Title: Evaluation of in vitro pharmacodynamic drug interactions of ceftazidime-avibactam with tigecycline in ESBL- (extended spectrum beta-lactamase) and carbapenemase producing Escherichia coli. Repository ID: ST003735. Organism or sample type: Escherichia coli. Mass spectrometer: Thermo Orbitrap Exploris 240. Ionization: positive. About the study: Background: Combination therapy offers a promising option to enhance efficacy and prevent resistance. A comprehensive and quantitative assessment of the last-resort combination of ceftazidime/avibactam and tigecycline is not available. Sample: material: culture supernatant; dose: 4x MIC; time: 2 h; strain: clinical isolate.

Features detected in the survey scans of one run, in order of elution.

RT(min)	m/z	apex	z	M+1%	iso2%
6.86	412.1897	1.0e6	-	-	-
6.86	199.1439	7.6e5	-	-	-
6.88	185.1647	2.1e6	-	-	-
6.88	757.3729	1.3e6	-	-	-
6.88	74.0784	1.1e6	-	-	-
6.88	645.4167	1.1e6	-	-	-
6.88	182.0810	8.8e5	-	-	-
6.88	68.0493	8.6e5	-	-	-
6.88	724.3837	7.6e5	-	-	-
6.89	640.3540	6.0e6	1	38	-
6.89	398.1683	5.4e6	1	17	-
6.89	741.3992	4.7e6	1	39	-
6.89	213.1596	3.9e6	-	-	-
6.89	475.2757	3.4e6	1	20	-
6.89	702.4021	3.2e6	1	54	-
6.89	572.3281	3.0e6	1	29	-
6.89	783.4120	1.6e6	-	-	-
6.89	228.4185	1.2e6	-	-	-
6.89	677.3488	1.1e6	-	-	-
6.89	746.4274	8.2e5	-	-	-
6.89	675.3910	7.7e5	-	-	-
6.89	561.2912	7.7e5	-	-	-
6.89	574.3442	7.6e5	-	-	-
6.89	148.0603	7.3e5	-	-	-
6.89	598.3182	6.0e5	-	-	-
6.91	116.1034	1.7e6	-	-	-
6.91	228.4163	1.4e6	-	-	-
6.91	517.2975	1.1e6	-	-	-
6.91	247.1287	8.4e5	-	-	-
6.92	717.4017	6.5e6	1	30	-
6.92	116.0531	5.2e6	-	-	-
6.92	116.0668	4.8e6	1	13	-
6.92	458.1917	3.7e6	1	23	-
6.92	143.1177	2.8e6	-	-	-
6.92	116.0764	2.7e6	-	-	-
6.92	116.0650	2.2e6	-	-	-
6.92	303.1311	5.8e5	-	-	-
6.94	318.1444	6.1e6	1	28	-
6.94	195.0874	2.1e6	-	-	-
6.94	700.3862	1.9e6	-	-	-
6.94	739.3837	1.4e6	1	53	-
6.94	515.2817	1.3e6	-	-	-
6.94	271.1286	1.2e6	-	-	-
6.94	312.1662	1.1e6	-	-	-
6.94	412.2184	8.4e5	-	-	-
6.96	715.3857	4.9e6	1	35	-
6.96	382.2444	2.3e6	1	26	-
6.96	570.3124	2.3e6	1	38	-
6.96	396.1526	2.2e6	-	-	-
6.96	744.4121	1.7e6	1	26	-
6.96	399.2348	1.2e6	-	-	-
6.96	555.3128	8.5e5	-	-	-
6.96	400.2548	8.2e5	-	-	-
6.96	288.1914	7.6e5	-	-	-
6.96	304.1322	6.8e5	-	-	-
6.96	629.3489	6.3e5	-	-	-
6.97	71.0684	6.6e6	-	-	-
6.97	346.1969	3.1e6	1	22	-
6.97	409.2054	2.7e6	-	-	-
6.97	240.1340	1.9e6	-	-	-
6.97	503.2704	1.1e6	-	-	-
6.97	425.1793	7.9e5	-	-	-
6.97	294.1420	6.1e5	-	-	-
6.99	366.1767	2.4e6	1	26	-
6.99	442.1967	1.8e6	-	-	-
7.00	187.1075	3.6e6	-	-	-
7.00	275.1235	2.2e6	-	-	-
7.00	507.2443	1.7e6	1	26	-
7.00	451.2181	1.5e6	-	-	-
7.00	513.2372	1.1e6	-	-	-
7.02	162.1163	8.4e5	-	-	-
7.02	469.2035	6.0e5	-	-	-
7.05	495.2445	2.7e6	1	21	-
7.05	402.2131	1.9e6	-	-	-
7.05	400.2187	1.7e6	1	16	-
7.05	431.2496	9.7e5	1	25	-
7.05	177.1020	8.5e5	-	-	-
7.05	347.1711	6.1e5	-	-	-
7.06	491.2526	1.1e6	1	17	-
7.06	146.0599	7.0e5	-	-	-
7.08	378.1690	4.5e6	1	19	-
7.08	281.1604	3.1e6	1	15	-
7.08	267.1337	1.6e6	1	14	-
7.08	599.3389	1.6e6	-	-	-
7.08	246.1446	1.5e6	-	-	-
7.08	509.2601	1.1e6	1	30	-
7.08	256.1654	7.2e5	-	-	-
7.08	229.1427	6.6e5	-	-	-
7.08	229.1181	5.7e5	-	-	-
7.09	382.1970	3.4e6	1	19	-
7.09	374.1918	9.0e5	-	-	-
7.09	317.1815	7.6e5	-	-	-
7.09	446.1894	6.5e5	-	-	-
7.11	459.2556	7.6e5	-	-	-
7.11	339.1660	7.4e5	-	-	-
7.11	286.1758	6.8e5	1	25	-
7.11	172.1081	6.1e5	-	-	-
7.13	566.2924	1.1e6	1	22	-
7.13	302.1820	1.0e6	-	-	-
7.13	470.2605	8.3e5	-	-	-
7.13	417.1802	7.9e5	-	-	-
7.13	334.1971	7.6e5	-	-	-
7.14	217.1181	1.7e6	-	-	-
7.14	104.0527	1.6e6	-	-	-
7.14	132.0653	1.5e6	-	-	-
7.14	230.0922	1.2e6	-	-	-
7.16	272.1967	6.9e6	1	12	-
7.16	399.2348	4.7e6	1	20	-
7.16	371.2286	1.2e6	-	-	-
7.16	477.2370	1.1e6	1	32	-
7.16	173.0919	7.3e5	-	-	-
7.17	496.2872	1.7e6	1	25	-
7.17	463.2159	1.5e6	1	22	-
7.17	489.2550	1.1e6	1	25	-
7.17	74.0599	8.1e5	-	-	-
7.19	513.2814	4.3e6	1	30	-
7.19	358.1606	1.5e6	1	17	-
7.19	313.1214	1.2e6	-	-	-
7.19	321.1685	1.1e6	-	-	-
7.19	356.1451	1.0e6	1	18	-
7.20	143.1177	2.8e6	1	9	-
7.20	171.1127	1.2e6	-	-	-
7.22	523.2392	1.6e6	1	25	-
7.22	106.0497	6.5e5	-	-	-
7.22	665.3494	5.8e5	1	52	-
7.23	557.2599	6.6e6	1	26	5
7.23	70.0638	3.5e6	-	-	-
7.23	280.1312	2.3e6	-	-	-
7.23	301.1155	1.5e6	-	-	-
7.23	69.7839	8.7e5	-	-	-
7.25	173.1283	6.8e6	1	11	-
7.25	220.1308	1.2e6	-	-	-
7.25	568.2965	1.0e6	1	29	-
7.25	622.3073	7.7e5	-	-	-
7.25	60.0433	7.2e5	-	-	-
7.26	571.4169	3.2e6	1	32	-
7.26	251.1136	1.1e6	-	-	-
7.26	607.3079	8.9e5	-	-	-
7.26	60.0443	5.7e5	-	-	-
7.28	329.1816	5.8e6	1	14	-
7.28	447.2445	4.4e6	1	19	-
7.28	692.3603	1.9e6	1	48	-
7.28	351.1635	6.5e5	-	-	-
7.29	527.2818	1.5e6	1	24	-
7.29	260.1603	1.4e6	-	-	-
7.29	302.1708	1.2e6	1	19	-
7.29	285.1013	1.1e6	-	-	-
7.29	69.0697	1.0e6	-	-	-
7.29	276.1341	8.7e5	-	-	-
7.31	404.2264	2.6e6	1	19	-
7.31	594.3599	1.5e6	1	28	-
7.31	795.4709	1.2e6	1	51	-
7.31	305.1128	9.7e5	-	-	-
7.31	420.2006	9.2e5	-	-	-
7.31	763.4815	7.7e5	-	-	-
7.31	360.1546	7.4e5	-	-	-
7.31	746.4547	5.9e5	1	39	-
7.33	272.1966	5.2e6	1	17	-
7.33	452.1901	4.6e6	1	15	-
7.33	626.3497	3.5e6	1	31	-
7.33	613.3656	3.1e6	1	22	-
7.33	357.2130	1.6e6	1	21	-
7.33	304.1687	1.4e6	-	-	-
7.33	219.1409	1.2e6	-	-	-
7.33	291.1547	8.7e5	-	-	-
7.33	498.1379	8.6e5	-	-	-
7.33	383.2408	8.2e5	-	-	-
7.33	304.1863	6.3e5	-	-	-
7.34	468.2812	1.7e6	1	13	-
7.34	454.3019	1.2e6	1	24	-
7.34	373.2078	8.4e5	-	-	-
7.34	303.2023	7.4e5	-	-	-
7.34	358.2081	7.1e5	-	-	-
7.34	292.1287	7.0e5	-	-	-
7.36	410.2031	1.4e6	1	23	-
7.36	173.0919	1.4e6	-	-	-
7.36	175.0898	1.1e6	-	-	-
7.36	104.0527	1.0e6	-	-	-
7.36	385.2191	9.7e5	-	-	-
7.36	274.1760	7.1e5	-	-	-
7.36	203.0846	6.4e5	-	-	-
7.36	127.0864	6.2e5	-	-	-
7.37	283.1261	2.7e6	1	19	-
7.37	330.0595	2.1e6	-	-	-
7.37	331.2086	1.3e6	-	-	-
7.37	225.1232	1.3e6	-	-	-
7.37	74.0599	8.3e5	-	-	-
7.37	521.2811	7.0e5	-	-	-
7.37	543.2631	6.9e5	-	-	-
7.37	458.1919	6.8e5	-	-	-
7.39	192.0865	2.2e6	-	-	-
7.39	242.1498	9.8e5	-	-	-
7.39	353.1817	8.0e5	-	-	-
7.39	347.1710	5.7e5	-	-	-
7.40	471.2555	3.1e6	1	21	-
7.40	401.2868	2.9e6	1	18	-
7.40	197.1283	2.7e6	-	-	-
7.40	526.3229	2.2e6	1	26	-
7.40	493.2376	1.4e6	1	23	-
7.40	500.3550	7.9e5	1	35	-
7.40	475.2395	7.8e5	-	-	-
7.40	506.3333	7.6e5	-	-	-
7.40	404.1789	6.5e5	-	-	-
7.42	460.3126	5.2e6	1	32	-
7.42	452.2135	5.8e5	-	-	-
7.43	299.1001	2.8e6	1	10	-
7.43	312.1527	2.7e6	1	15	-
7.43	371.2286	2.0e6	1	23	-
7.43	74.0599	1.1e6	-	-	-
7.43	502.2866	9.6e5	-	-	-
7.43	440.2138	8.2e5	-	-	-
7.43	154.0861	6.8e5	-	-	-
7.45	581.3286	3.8e6	-	-	-
7.45	338.1708	3.6e6	1	17	-
7.45	509.2116	3.4e6	1	20	-
7.45	376.1267	2.9e6	1	17	-
7.45	489.3028	2.3e6	-	-	-
7.45	271.1530	1.3e6	-	-	-
7.45	143.0814	1.2e6	-	-	-
7.45	629.3285	8.5e5	-	-	-
7.45	241.1157	7.6e5	-	-	-
7.45	565.2373	7.5e5	-	-	-
7.45	425.1794	7.1e5	-	-	-
7.45	537.3026	5.9e5	-	-	-
7.46	201.1233	6.4e6	1	11	-
7.46	183.1127	6.2e6	1	11	-
7.46	452.1903	4.6e6	1	20	8
7.46	291.0739	1.1e6	-	-	-
7.46	285.1014	1.0e6	-	-	-
7.46	221.1377	9.1e5	-	-	-
7.46	438.1746	8.7e5	-	-	-
7.46	396.1643	7.7e5	-	-	-
7.46	275.1387	7.4e5	-	-	-
7.48	513.1719	5.1e6	-	-	-
7.48	622.1645	3.6e6	-	-	-
7.48	366.0826	2.5e6	-	-	-
7.48	74.0599	1.8e6	-	-	-
7.48	584.2089	1.6e6	-	-	-
7.48	219.1272	1.3e6	-	-	-
7.48	585.1118	7.7e5	-	-	-
7.48	293.1626	6.6e5	-	-	-
7.50	346.1970	2.6e6	1	14	-
7.50	265.0350	2.1e6	1	11	-
7.50	323.0572	2.0e6	1	14	8
7.50	483.1617	1.4e6	-	-	-
7.50	373.2807	9.5e5	-	-	-
7.50	624.1621	9.1e5	-	-	-
7.51	188.1012	3.4e6	-	-	-
7.51	147.0439	2.0e6	1	13	-
7.51	514.0749	1.0e6	-	-	-
7.51	714.1909	7.7e5	1	32	41
7.51	383.1002	6.1e5	-	-	-
7.51	384.1529	6.0e5	-	-	-
7.53	183.0844	7.3e6	1	4	-
7.53	136.0756	6.1e6	1	12	-
7.53	123.0439	1.9e6	-	-	-
7.53	490.1460	1.3e6	1	18	18
7.53	119.0490	1.1e6	-	-	-
7.53	210.0638	9.9e5	-	-	-
7.53	171.0746	7.8e5	-	-	-
7.54	420.1530	6.8e6	1	18	8
7.54	259.0923	3.1e6	1	10	-
7.54	440.1662	2.3e6	1	22	-
7.54	555.1330	2.1e6	1	18	-
7.54	517.1772	1.5e6	1	19	-
7.54	333.0845	1.4e6	1	21	-
7.54	62.0599	1.3e6	-	-	-
7.54	593.0887	1.1e6	-	-	-
7.54	297.0482	9.4e5	-	-	-
7.54	420.0932	8.7e5	-	-	-
7.54	284.1006	7.6e5	-	-	-
7.56	335.0040	5.6e6	1	11	12
7.56	104.0705	4.4e6	1	7	-
7.56	382.1374	3.6e6	1	21	-
7.56	458.1087	1.8e6	1	18	17
7.56	372.9600	1.7e6	1	13	23
7.56	631.0443	6.0e5	-	-	-
7.59	570.3239	2.0e6	1	25	-
7.59	90.0548	1.9e6	-	-	-
7.59	87.0439	1.5e6	-	-	-
7.59	86.0599	1.2e6	-	-	-
7.60	239.1541	2.0e6	1	17	-
7.60	400.2011	1.7e6	-	-	-
7.60	133.1051	1.4e6	-	-	-
7.60	122.9244	9.9e5	-	-	-
7.60	612.3342	8.9e5	-	-	-
7.60	439.2427	7.4e5	-	-	-
7.60	379.0070	6.9e5	-	-	-
7.60	608.2798	6.3e5	1	21	-
7.62	435.2711	7.0e6	1	21	2
7.62	407.2650	6.2e6	1	25	2
7.62	281.1008	4.9e6	1	12	7
7.62	292.1169	2.5e6	-	-	-
7.62	445.2209	1.6e6	1	21	-
7.62	164.0916	1.5e6	-	-	-
7.62	254.1610	1.1e6	-	-	-
7.62	304.1168	9.5e5	-	-	-
7.62	473.2270	9.4e5	1	24	-
7.62	278.1974	7.7e5	-	-	-
7.62	146.0811	7.0e5	-	-	-
7.62	329.1818	6.2e5	-	-	-
7.62	89.0708	5.8e5	-	-	-
7.64	265.0350	2.4e6	-	-	-
7.64	244.2131	9.3e5	-	-	-
7.67	433.2191	1.3e6	1	24	-
7.67	338.1708	8.7e5	1	18	-
7.68	233.1494	6.7e6	1	11	-
7.68	275.2075	6.3e6	1	12	-
7.68	509.2114	3.2e6	1	22	-
7.68	404.1692	1.9e6	1	15	-
7.68	411.2364	1.3e6	1	22	-
7.68	225.1708	9.2e5	-	-	-
7.68	650.2900	8.4e5	-	-	-
7.68	376.1266	7.6e5	-	-	-
7.68	521.2478	7.5e5	-	-	-
7.68	371.2286	7.2e5	-	-	-
7.68	327.0175	7.2e5	-	-	-
7.68	313.1634	7.0e5	-	-	-
7.68	593.3412	6.1e5	-	-	-
7.70	289.0616	5.5e6	-	-	-
7.70	471.2557	9.8e5	1	27	-
7.70	592.2482	9.2e5	1	32	-
7.70	257.0897	8.9e5	-	-	-
7.70	162.1123	8.1e5	-	-	-
7.70	216.2069	6.6e5	-	-	-
7.71	366.2133	7.2e6	1	20	-
7.71	420.1529	3.2e6	1	19	7
7.71	454.3020	2.1e6	1	26	-
7.71	571.2650	1.7e6	1	34	-
7.71	500.3550	1.3e6	1	24	-
7.71	427.2547	1.3e6	1	22	-
7.71	233.0954	8.4e5	-	-	-
7.71	273.0877	7.4e5	-	-	-
7.71	144.1018	6.8e5	-	-	-
7.71	190.0531	6.4e5	-	-	-
7.73	447.2445	1.7e6	1	22	-
7.73	74.0599	9.4e5	-	-	-
7.74	225.0981	6.1e6	1	11	-
7.74	328.1266	3.5e6	-	-	-
7.74	201.1233	2.8e6	1	12	-
7.74	555.3856	1.6e6	1	32	-
7.74	373.2080	7.3e5	1	17	-
7.74	589.3660	7.1e5	1	23	-
7.74	740.3926	6.7e5	1	36	-
7.76	290.1708	6.9e6	1	12	-
7.76	173.1283	3.7e6	1	9	-
7.76	215.1268	1.2e6	-	-	-
7.77	220.1371	5.6e6	1	3	-
7.77	199.1076	1.8e6	1	11	-
7.77	143.0813	1.4e6	1	10	-
7.77	277.0850	1.1e6	-	-	-
7.77	173.0919	1.1e6	-	-	-
7.79	272.1967	2.6e6	1	19	-
7.79	300.2027	1.3e6	1	16	-
7.79	452.1903	1.3e6	1	27	-
7.79	259.1530	8.2e5	-	-	-
7.82	554.2923	1.7e6	-	-	-
7.82	129.1021	8.0e5	-	-	-
7.82	157.0970	7.1e5	-	-	-
7.82	71.0683	5.8e5	-	-	-
7.84	570.3238	4.8e6	1	28	24
7.84	120.0806	2.2e6	-	-	-
7.84	246.1447	2.2e6	-	-	-
7.84	303.2024	1.4e6	1	12	-
7.84	721.3867	8.6e5	1	38	-
7.84	424.2077	8.1e5	-	-	-
7.84	436.2165	7.5e5	-	-	-
7.85	230.1497	5.0e6	1	11	-
7.85	359.2650	3.4e6	1	20	-
7.85	341.1816	3.2e6	1	14	-
7.85	271.1529	8.1e5	-	-	-
7.85	116.0731	6.3e5	-	-	-
7.87	302.1707	1.3e6	1	14	-
7.87	227.6547	1.3e6	-	-	-
7.87	222.0759	1.1e6	-	-	-
7.90	483.2921	6.9e6	1	24	4
7.90	719.4173	1.8e6	1	37	10
7.90	778.4079	1.0e6	1	41	-
7.90	148.0966	7.3e5	-	-	-
7.90	412.1824	6.7e5	-	-	-
7.91	72.0806	7.4e6	-	-	-
7.91	150.0582	7.2e6	-	-	-
7.91	546.3128	1.4e6	1	35	-
7.91	398.1685	1.0e6	1	17	-
7.91	305.1340	1.0e6	1	13	-
7.91	213.1596	9.5e5	-	-	-
7.91	143.1177	8.1e5	-	-	-
7.91	461.2603	7.4e5	-	-	-
7.94	405.2130	4.7e6	1	21	3
7.94	104.0705	2.4e6	-	-	-
7.94	364.1977	7.5e5	1	17	-
7.94	245.1494	6.2e5	-	-	-
7.96	378.1690	6.9e5	-	-	-
7.97	175.1075	1.7e6	1	13	-
7.97	598.3301	1.4e6	1	28	-
7.97	320.1813	1.2e6	-	-	-
7.97	674.3496	7.2e5	-	-	-
7.97	206.1022	6.2e5	-	-	-
7.99	261.1443	7.6e6	1	11	-
7.99	277.1180	3.3e6	1	18	-
